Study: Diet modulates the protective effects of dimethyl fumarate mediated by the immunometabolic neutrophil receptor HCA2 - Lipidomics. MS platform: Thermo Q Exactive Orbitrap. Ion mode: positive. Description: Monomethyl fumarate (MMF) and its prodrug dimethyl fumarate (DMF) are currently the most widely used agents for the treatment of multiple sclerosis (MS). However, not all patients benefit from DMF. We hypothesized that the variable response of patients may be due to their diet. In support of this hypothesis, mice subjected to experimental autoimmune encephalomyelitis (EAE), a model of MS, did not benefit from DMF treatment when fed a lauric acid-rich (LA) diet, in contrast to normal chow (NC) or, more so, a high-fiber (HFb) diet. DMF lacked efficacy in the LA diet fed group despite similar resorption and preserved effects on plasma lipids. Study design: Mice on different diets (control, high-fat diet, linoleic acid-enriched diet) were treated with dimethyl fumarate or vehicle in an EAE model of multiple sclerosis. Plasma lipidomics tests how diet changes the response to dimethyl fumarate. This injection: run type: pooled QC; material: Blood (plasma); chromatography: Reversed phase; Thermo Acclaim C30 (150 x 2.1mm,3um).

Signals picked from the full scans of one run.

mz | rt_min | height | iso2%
840.576 | 5.79 | 3.6e5 | -
902.583 | 5.79 | 3.1e5 | -
782.568 | 5.79 | 2.6e5 | -
1185.105 | 5.79 | 2.5e5 | -
842.591 | 5.79 | 2.4e5 | -
695.510 | 5.84 | 3.0e6 | -
675.676 | 5.84 | 2.4e6 | -
628.432 | 5.84 | 2.0e6 | -
798.564 | 5.84 | 1.3e6 | -
740.445 | 5.84 | 6.2e5 | -
866.319 | 5.84 | 4.9e5 | -
794.533 | 5.84 | 3.5e5 | -
846.562 | 5.84 | 2.9e5 | -
888.835 | 5.84 | 2.6e5 | -
1081.371 | 5.84 | 2.4e5 | -
606.449 | 5.88 | 5.6e6 | 7
673.528 | 5.88 | 4.9e6 | 9
338.341 | 5.88 | 3.1e6 | -
552.483 | 5.88 | 8.3e5 | -
772.549 | 5.88 | 7.6e5 | -
360.323 | 5.88 | 7.5e5 | -
1344.764 | 5.88 | 6.7e5 | -
845.313 | 5.88 | 4.4e5 | -
856.067 | 5.88 | 4.1e5 | -
817.579 | 5.88 | 3.9e5 | -
1075.370 | 5.88 | 3.6e5 | -
1184.770 | 5.88 | 3.2e5 | -
882.081 | 5.88 | 3.1e5 | -
1367.750 | 5.88 | 2.7e5 | -
899.841 | 5.88 | 2.6e5 | -
756.757 | 5.88 | 2.5e5 | -
602.415 | 5.91 | 2.2e6 | 7
665.496 | 5.91 | 7.1e5 | -
833.300 | 5.91 | 7.1e5 | -
698.473 | 5.91 | 6.7e5 | -
833.049 | 5.91 | 5.1e5 | -
800.029 | 5.91 | 4.8e5 | -
845.061 | 5.91 | 4.2e5 | -
855.816 | 5.91 | 3.6e5 | -
927.944 | 5.91 | 3.6e5 | -
913.268 | 5.91 | 3.2e5 | -
898.589 | 5.91 | 2.7e5 | -
1155.419 | 5.91 | 2.6e5 | -
580.433 | 5.95 | 1.1e7 | 7
800.280 | 5.95 | 7.2e5 | -
822.042 | 5.95 | 4.5e5 | -
1076.039 | 5.95 | 3.7e5 | -
676.491 | 5.98 | 2.9e6 | 9
811.287 | 5.98 | 8.4e5 | -
855.565 | 5.98 | 6.3e5 | -
844.306 | 5.98 | 5.3e5 | -
866.570 | 5.98 | 4.5e5 | -
1075.704 | 5.98 | 4.0e5 | -
823.048 | 5.98 | 4.0e5 | -
1060.694 | 5.98 | 3.9e5 | -
1090.713 | 5.98 | 2.6e5 | -
1140.073 | 5.98 | 2.5e5 | -
1066.361 | 5.98 | 2.4e5 | -
726.507 | 6.03 | 1.9e6 | 12
789.274 | 6.03 | 7.4e5 | -
822.293 | 6.03 | 7.1e5 | -
508.457 | 6.03 | 7.0e5 | -
1046.688 | 6.03 | 6.9e5 | -
811.538 | 6.03 | 6.5e5 | -
666.497 | 6.03 | 2.8e5 | -
1031.344 | 6.06 | 6.0e5 | -
778.267 | 6.06 | 6.0e5 | -
789.022 | 6.06 | 4.0e5 | -
632.465 | 6.06 | 3.6e5 | -
767.009 | 6.06 | 3.4e5 | -
978.982 | 6.06 | 3.0e5 | -
1062.372 | 6.06 | 2.8e5 | -
756.003 | 6.06 | 2.7e5 | -
1007.996 | 6.06 | 2.4e5 | -
1046.018 | 6.09 | 4.5e5 | -
756.254 | 6.09 | 4.3e5 | -
767.261 | 6.12 | 5.2e5 | -
1047.023 | 6.12 | 4.6e5 | -
789.776 | 6.12 | 4.2e5 | -
1047.360 | 6.12 | 4.2e5 | -
778.016 | 6.12 | 3.9e5 | -
464.431 | 6.12 | 3.6e5 | -
447.404 | 6.12 | 3.1e5 | -
1062.708 | 6.12 | 2.5e5 | -
780.554 | 6.14 | 8.9e5 | -
1016.669 | 6.14 | 7.6e5 | -
475.297 | 6.14 | 3.0e5 | -
1062.035 | 6.14 | 2.9e5 | -
1001.993 | 6.17 | 8.3e5 | -
649.528 | 6.17 | 7.6e5 | -
745.248 | 6.20 | 3.0e5 | -
745.499 | 6.20 | 3.0e5 | -
779.275 | 6.20 | 2.8e5 | -
702.507 | 6.22 | 7.7e6 | 10
987.318 | 6.22 | 9.8e5 | -
724.490 | 6.22 | 8.2e5 | -
972.643 | 6.24 | 1.0e6 | -
1003.334 | 6.24 | 6.8e5 | -
776.580 | 6.24 | 5.6e5 | -
756.506 | 6.24 | 3.7e5 | -
693.555 | 6.24 | 3.2e5 | -
768.268 | 6.24 | 2.5e5 | -
661.528 | 6.28 | 1.9e6 | 8
774.565 | 6.28 | 1.1e6 | -
957.968 | 6.28 | 1.0e6 | -
606.476 | 6.28 | 5.0e5 | -
683.510 | 6.28 | 4.9e5 | -
403.378 | 6.28 | 3.0e5 | -
768.016 | 6.28 | 2.7e5 | -
650.441 | 6.28 | 2.5e5 | -
928.617 | 6.31 | 8.6e5 | -
943.293 | 6.34 | 9.6e5 | -
852.555 | 6.34 | 3.4e5 | -
725.560 | 6.34 | 3.4e5 | -
959.309 | 6.37 | 7.4e5 | -
428.389 | 6.37 | 3.4e5 | -
706.547 | 6.37 | 2.8e5 | -
585.413 | 6.37 | 2.4e5 | -
850.253 | 6.40 | 1.2e6 | 66
686.183 | 6.40 | 5.2e5 | 52
1138.759 | 6.40 | 4.5e5 | 27
1159.687 | 6.40 | 3.0e5 | 38
1143.712 | 6.40 | 2.7e5 | 32
899.266 | 6.44 | 5.9e5 | -
1358.782 | 6.44 | 3.4e5 | 34
691.540 | 6.46 | 1.3e6 | -
930.295 | 6.46 | 4.5e5 | -
655.492 | 6.46 | 2.4e5 | -
752.524 | 6.49 | 8.6e5 | -
930.631 | 6.49 | 3.4e5 | -
713.521 | 6.49 | 3.0e5 | -
576.466 | 6.51 | 1.3e6 | 5
620.430 | 6.51 | 7.2e5 | -
913.942 | 6.51 | 7.0e5 | -
929.958 | 6.51 | 5.4e5 | -
598.448 | 6.51 | 4.7e5 | -
945.306 | 6.51 | 4.4e5 | -
856.514 | 6.51 | 4.1e5 | 17
626.216 | 6.51 | 3.5e5 | 35
687.545 | 6.51 | 2.6e5 | -
945.642 | 6.51 | 2.5e5 | -
747.180 | 6.51 | 2.5e5 | -
899.601 | 6.53 | 8.4e5 | -
884.926 | 6.53 | 6.1e5 | -
722.534 | 6.53 | 4.5e5 | -
558.456 | 6.53 | 2.6e5 | -
915.956 | 6.56 | 2.8e5 | -
479.371 | 6.61 | 8.1e6 | 5
935.754 | 6.61 | 1.8e6 | 19
592.471 | 6.61 | 8.9e5 | 7
439.378 | 6.61 | 4.8e5 | -
495.345 | 6.61 | 4.2e5 | -
915.620 | 6.61 | 3.5e5 | -
869.915 | 6.61 | 3.4e5 | -
594.450 | 6.63 | 2.4e6 | 6
828.555 | 6.63 | 2.3e6 | -
562.568 | 6.63 | 6.9e5 | -
884.591 | 6.63 | 4.5e5 | -
712.534 | 6.63 | 4.0e5 | -
616.432 | 6.63 | 3.5e5 | -
567.439 | 6.63 | 3.3e5 | -
900.607 | 6.63 | 3.2e5 | -
717.555 | 6.66 | 2.5e6 | 13
447.345 | 6.66 | 7.3e5 | -
739.537 | 6.66 | 5.0e5 | -
718.164 | 6.66 | 2.6e5 | -
620.492 | 6.70 | 5.5e5 | -
566.455 | 6.76 | 1.3e6 | 5
469.329 | 6.76 | 1.2e6 | -
1261.765 | 6.76 | 5.1e5 | 30
1283.746 | 6.76 | 2.9e5 | 27
878.570 | 6.78 | 2.9e6 | 18
728.523 | 6.78 | 2.2e6 | -
1023.702 | 6.78 | 2.4e5 | -
832.513 | 6.82 | 7.6e5 | -
647.504 | 6.82 | 2.5e5 | -
599.428 | 6.84 | 4.7e5 | -
807.221 | 6.84 | 3.5e5 | -
821.228 | 6.84 | 3.1e5 | -
806.886 | 6.86 | 6.1e5 | -
1001.687 | 6.86 | 3.6e5 | -
802.595 | 6.89 | 8.1e5 | -
817.643 | 6.89 | 3.3e5 | -
855.240 | 6.89 | 2.6e5 | -
772.548 | 6.93 | 2.5e6 | -
765.513 | 6.93 | 1.7e6 | 8
469.365 | 6.93 | 6.6e5 | -
868.508 | 6.93 | 6.4e5 | -
638.452 | 6.93 | 6.4e5 | 20
512.467 | 6.93 | 5.9e5 | -
833.500 | 6.93 | 5.7e5 | -
791.876 | 6.93 | 5.7e5 | -
901.487 | 6.93 | 5.6e5 | -
979.673 | 6.93 | 4.8e5 | -
713.499 | 6.93 | 4.7e5 | -
750.504 | 6.93 | 4.5e5 | -
657.532 | 6.93 | 4.3e5 | -
782.502 | 6.93 | 4.1e5 | -
969.475 | 6.93 | 3.4e5 | -
710.517 | 6.93 | 3.3e5 | -
755.484 | 6.93 | 3.0e5 | -
808.586 | 6.93 | 2.8e5 | -
1064.512 | 6.93 | 2.5e5 | -
800.519 | 6.97 | 4.7e6 | -
822.563 | 6.97 | 8.0e5 | -
794.530 | 6.97 | 6.3e5 | -
498.288 | 6.97 | 4.0e5 | -
1540.834 | 6.97 | 2.7e5 | -
783.592 | 7.01 | 1.4e6 | 20
788.547 | 7.01 | 1.0e6 | -
748.548 | 7.01 | 9.1e5 | -
810.528 | 7.01 | 8.7e5 | -
480.277 | 7.01 | 6.1e5 | -
804.613 | 7.01 | 5.7e5 | -
766.566 | 7.01 | 4.7e5 | -
957.659 | 7.01 | 4.0e5 | -
1535.873 | 7.01 | 3.3e5 | -
855.909 | 7.01 | 3.2e5 | -
608.464 | 7.04 | 2.7e6 | 8
1210.812 | 7.04 | 1.4e6 | 34
1416.756 | 7.04 | 1.2e6 | 30
521.381 | 7.04 | 1.1e6 | -
1215.767 | 7.04 | 9.0e5 | -
630.446 | 7.04 | 7.3e5 | -
762.526 | 7.04 | 6.9e5 | -
777.869 | 7.04 | 6.3e5 | -
516.425 | 7.04 | 5.8e5 | -
716.462 | 7.04 | 5.4e5 | -
719.872 | 7.04 | 5.2e5 | -
1484.747 | 7.04 | 5.0e5 | -
935.646 | 7.04 | 2.8e5 | -
836.463 | 7.04 | 2.6e5 | -
739.178 | 7.04 | 2.5e5 | -
876.550 | 7.08 | 9.4e6 | -
1394.775 | 7.08 | 6.0e6 | 33
1389.820 | 7.08 | 5.0e6 | 37
768.475 | 7.08 | 1.6e6 | -
599.502 | 7.08 | 7.1e5 | -
1354.783 | 7.08 | 4.6e5 | 73
1226.806 | 7.08 | 4.2e5 | -
892.523 | 7.08 | 4.2e5 | -
842.509 | 7.08 | 3.7e5 | -
770.530 | 7.08 | 3.6e5 | -
1135.273 | 7.08 | 3.1e5 | -
641.414 | 7.08 | 3.0e5 | -
785.464 | 7.08 | 2.8e5 | -
881.515 | 7.08 | 2.6e5 | -
705.553 | 7.12 | 3.5e6 | 13
798.563 | 7.12 | 2.1e6 | -
894.522 | 7.12 | 1.2e6 | -
944.537 | 7.12 | 1.1e6 | 14
727.535 | 7.12 | 9.8e5 | -
777.201 | 7.12 | 7.1e5 | -
1577.100 | 7.12 | 3.5e5 | -
748.852 | 7.12 | 3.4e5 | -
826.534 | 7.16 | 1.0e7 | -
791.527 | 7.16 | 2.3e6 | -
874.556 | 7.16 | 1.9e6 | -
494.565 | 7.16 | 1.9e6 | -
739.513 | 7.16 | 1.0e6 | -
896.536 | 7.16 | 7.7e5 | -
664.467 | 7.16 | 7.7e5 | -
776.574 | 7.16 | 7.6e5 | -
747.850 | 7.16 | 6.9e5 | -
683.547 | 7.16 | 6.2e5 | -
1424.091 | 7.16 | 6.2e5 | -
1401.041 | 7.16 | 5.7e5 | -
820.545 | 7.16 | 5.5e5 | -
859.516 | 7.16 | 5.4e5 | -
766.536 | 7.16 | 5.1e5 | -
1527.086 | 7.16 | 4.5e5 | -
1428.057 | 7.16 | 4.4e5 | -
995.489 | 7.16 | 3.0e5 | -
913.629 | 7.16 | 2.8e5 | -
1503.084 | 7.16 | 2.5e5 | -
823.465 | 7.16 | 2.4e5 | -
726.503 | 7.19 | 1.0e7 | -
794.491 | 7.19 | 1.3e6 | -
719.568 | 7.19 | 5.9e5 | -
808.515 | 7.19 | 4.1e5 | -
936.147 | 7.19 | 3.5e5 | -
742.477 | 7.19 | 3.2e5 | -
1112.759 | 7.19 | 2.6e5 | -
911.512 | 7.19 | 2.6e5 | -
958.623 | 7.19 | 2.6e5 | -
1580.065 | 7.19 | 2.4e5 | -
800.578 | 7.24 | 1.3e6 | -
634.480 | 7.24 | 1.1e6 | -
1169.714 | 7.24 | 7.6e5 | 29
1430.833 | 7.24 | 6.8e5 | 53
1452.816 | 7.24 | 5.9e5 | -
880.583 | 7.24 | 5.9e5 | -
647.503 | 7.24 | 3.8e5 | -
1477.068 | 7.24 | 3.7e5 | -
1191.697 | 7.24 | 3.0e5 | -
1175.703 | 7.24 | 2.7e5 | -
656.461 | 7.24 | 2.6e5 | -
844.506 | 7.27 | 2.5e6 | -
733.174 | 7.27 | 7.7e5 | -
1105.694 | 7.27 | 7.3e5 | -
1153.719 | 7.27 | 6.4e5 | -
1083.713 | 7.27 | 5.8e5 | -
597.487 | 7.27 | 5.7e5 | -
1530.045 | 7.27 | 3.6e5 | -
1090.747 | 7.27 | 3.4e5 | -
738.504 | 7.27 | 3.3e5 | -
936.608 | 7.27 | 2.9e5 | -
1480.032 | 7.27 | 2.4e5 | -
694.523 | 7.32 | 1.1e6 | -
718.499 | 7.32 | 7.4e5 | -
829.678 | 7.32 | 7.3e5 | -
792.494 | 7.32 | 6.5e5 | -
850.591 | 7.32 | 6.0e5 | -
1068.731 | 7.32 | 5.6e5 | -
1243.749 | 7.32 | 4.9e5 | -
861.495 | 7.32 | 4.3e5 | -
914.597 | 7.32 | 3.7e5 | -
672.540 | 7.32 | 3.1e5 | -
1398.807 | 7.32 | 2.8e5 | -
812.520 | 7.35 | 5.2e5 | -
1606.077 | 7.35 | 4.2e5 | -
858.522 | 7.35 | 3.6e5 | -
621.487 | 7.35 | 2.4e5 | -
774.563 | 7.40 | 5.6e6 | -
924.268 | 7.40 | 1.5e6 | 73
796.545 | 7.40 | 9.8e5 | -
1607.083 | 7.40 | 7.3e5 | -
937.526 | 7.40 | 7.2e5 | -
762.504 | 7.40 | 7.0e5 | -
830.675 | 7.40 | 6.8e5 | -
889.618 | 7.40 | 6.7e5 | -
1506.046 | 7.40 | 4.0e5 | -
892.583 | 7.40 | 3.0e5 | -
719.502 | 7.40 | 3.0e5 | -
1124.500 | 7.40 | 2.9e5 | -
760.581 | 7.40 | 2.6e5 | -
870.522 | 7.44 | 4.5e6 | 13
920.537 | 7.44 | 4.4e6 | 18
630.446 | 7.44 | 3.5e6 | 9
1632.096 | 7.44 | 2.4e6 | -
868.523 | 7.44 | 1.6e6 | -
818.508 | 7.44 | 1.4e6 | -
1682.110 | 7.44 | 1.2e6 | -
988.524 | 7.44 | 8.2e5 | -
784.564 | 7.44 | 7.8e5 | -
1046.719 | 7.44 | 7.8e5 | -
1661.131 | 7.44 | 6.7e5 | -
590.480 | 7.44 | 6.5e5 | -
719.168 | 7.44 | 5.8e5 | -
887.512 | 7.44 | 5.8e5 | -
703.824 | 7.44 | 5.6e5 | -
938.508 | 7.44 | 5.6e5 | -
910.507 | 7.44 | 5.3e5 | -
689.149 | 7.44 | 5.2e5 | -
777.587 | 7.44 | 5.0e5 | -
1556.063 | 7.44 | 4.7e5 | -
839.601 | 7.44 | 4.3e5 | -
1056.513 | 7.44 | 4.3e5 | -
764.518 | 7.44 | 4.1e5 | -
573.487 | 7.44 | 3.8e5 | -
860.491 | 7.44 | 3.8e5 | -
1217.314 | 7.44 | 3.6e5 | -
743.460 | 7.44 | 3.1e5 | -
820.507 | 7.48 | 5.9e6 | 10
727.574 | 7.48 | 3.3e6 | 13
1582.079 | 7.48 | 3.3e6 | -
1532.063 | 7.48 | 2.6e6 | -
1510.080 | 7.48 | 2.2e6 | -
1482.047 | 7.48 | 2.0e6 | 49
677.558 | 7.48 | 1.8e6 | -
768.494 | 7.48 | 1.8e6 | -
1460.067 | 7.48 | 1.6e6 | -
742.536 | 7.48 | 1.5e6 | 13
780.493 | 7.48 | 1.1e6 | -
749.555 | 7.48 | 8.4e5 | -
1167.801 | 7.48 | 8.3e5 | -
1192.811 | 7.48 | 6.9e5 | -
888.491 | 7.48 | 6.8e5 | -
803.037 | 7.48 | 6.1e5 | -
699.540 | 7.48 | 5.8e5 | -
848.575 | 7.48 | 5.6e5 | -
780.456 | 7.48 | 5.1e5 | -
693.446 | 7.48 | 4.2e5 | -
760.200 | 7.48 | 3.9e5 | -
834.523 | 7.48 | 3.8e5 | -
1006.497 | 7.48 | 3.6e5 | -
891.620 | 7.48 | 3.2e5 | -
786.599 | 7.48 | 3.0e5 | -
803.662 | 7.48 | 2.5e5 | -
623.502 | 7.54 | 4.2e6 | 11
798.562 | 7.54 | 2.5e6 | -
900.558 | 7.54 | 1.9e6 | -
429.372 | 7.54 | 1.8e6 | -
1474.839 | 7.54 | 1.6e6 | -
730.470 | 7.54 | 1.4e6 | -
1024.706 | 7.54 | 1.1e6 | -
905.516 | 7.54 | 9.4e5 | -
837.495 | 7.54 | 9.2e5 | -
445.366 | 7.54 | 7.5e5 | -
927.494 | 7.54 | 5.3e5 | -
